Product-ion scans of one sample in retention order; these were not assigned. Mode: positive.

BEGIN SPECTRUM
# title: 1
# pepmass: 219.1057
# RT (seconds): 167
#m/z, 相対強度
126.010, 333
134.982, 310
135.077, 327
166.044, 367
173.067, 379
178.943, 367
179.054, 511
181.092, 344
187.064, 385
217.103, 999
END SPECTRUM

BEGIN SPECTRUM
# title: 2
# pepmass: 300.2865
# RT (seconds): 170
#m/z, 相対強度
121.063, 350
140.141, 397
197.087, 195
209.156, 192
219.099, 784
220.101, 999
235.165, 208
273.002, 255
274.006, 233
289.144, 198
END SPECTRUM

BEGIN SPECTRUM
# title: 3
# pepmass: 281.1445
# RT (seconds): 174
#m/z, 相対強度
105.035, 434
151.120, 470
188.102, 955
191.789, 427
202.103, 745
205.082, 745
219.140, 485
263.126, 999
263.295, 492
279.119, 658
END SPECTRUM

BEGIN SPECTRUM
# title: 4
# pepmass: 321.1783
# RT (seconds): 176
#m/z, 相対強度
162.972, 359
163.077, 210
240.985, 314
275.986, 357
277.988, 253
288.998, 302
303.017, 251
306.023, 204
319.044, 999
319.150, 216
END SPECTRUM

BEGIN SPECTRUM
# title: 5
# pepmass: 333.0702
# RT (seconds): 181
#m/z, 相対強度
275.988, 999
276.988, 214
277.986, 996
288.997, 116
290.004, 533
291.000, 104
292.002, 446
303.012, 211
305.008, 185
331.186, 100
END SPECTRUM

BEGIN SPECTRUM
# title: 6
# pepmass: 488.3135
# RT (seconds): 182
#m/z, 相対強度
145.106, 344
224.133, 461
249.108, 999
250.149, 478
251.123, 566
289.137, 361
301.118, 361
413.261, 450
470.298, 372
471.269, 405
END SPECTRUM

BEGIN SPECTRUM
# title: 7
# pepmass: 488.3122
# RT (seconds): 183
#m/z, 相対強度
247.131, 451
249.106, 999
251.124, 679
261.107, 372
305.053, 279
343.096, 386
347.248, 288
413.268, 390
471.286, 381
486.245, 293
END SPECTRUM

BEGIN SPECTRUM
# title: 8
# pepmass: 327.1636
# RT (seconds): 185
#m/z, 相対強度
137.098, 269
143.078, 344
204.014, 250
207.139, 408
250.108, 253
273.185, 415
289.174, 999
307.190, 431
325.163, 315
325.198, 334
END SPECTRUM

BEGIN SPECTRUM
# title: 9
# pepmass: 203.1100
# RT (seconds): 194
#m/z, 相対強度
91.016, 227
109.062, 285
134.979, 322
145.101, 512
162.972, 999
165.082, 227
169.095, 371
180.981, 314
181.014, 243
185.083, 256
END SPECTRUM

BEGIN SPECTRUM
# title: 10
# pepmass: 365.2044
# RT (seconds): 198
#m/z, 相対強度
165.048, 126
205.082, 346
207.097, 999
208.107, 165
245.111, 141
261.148, 171
317.139, 171
319.152, 186
363.177, 168
363.213, 131
END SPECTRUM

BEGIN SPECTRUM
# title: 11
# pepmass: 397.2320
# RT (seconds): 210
#m/z, 相対強度
179.110, 496
195.116, 396
236.010, 396
240.135, 465
282.246, 778
299.161, 587
317.174, 961
318.172, 923
395.184, 999
395.232, 480
END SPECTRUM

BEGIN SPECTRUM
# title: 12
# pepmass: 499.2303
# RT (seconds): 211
#m/z, 相対強度
135.087, 946
203.126, 680
203.148, 733
213.076, 706
219.037, 693
253.107, 666
261.110, 999
404.177, 693
417.151, 680
454.142, 666
END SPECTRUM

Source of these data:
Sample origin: Cyanobacteria
Mass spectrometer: maXis
Preparation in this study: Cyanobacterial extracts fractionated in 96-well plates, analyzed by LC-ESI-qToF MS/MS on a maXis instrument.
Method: LC-ESI-qToF MS/MS, maXis
Title: Cyanobacteria
Accession: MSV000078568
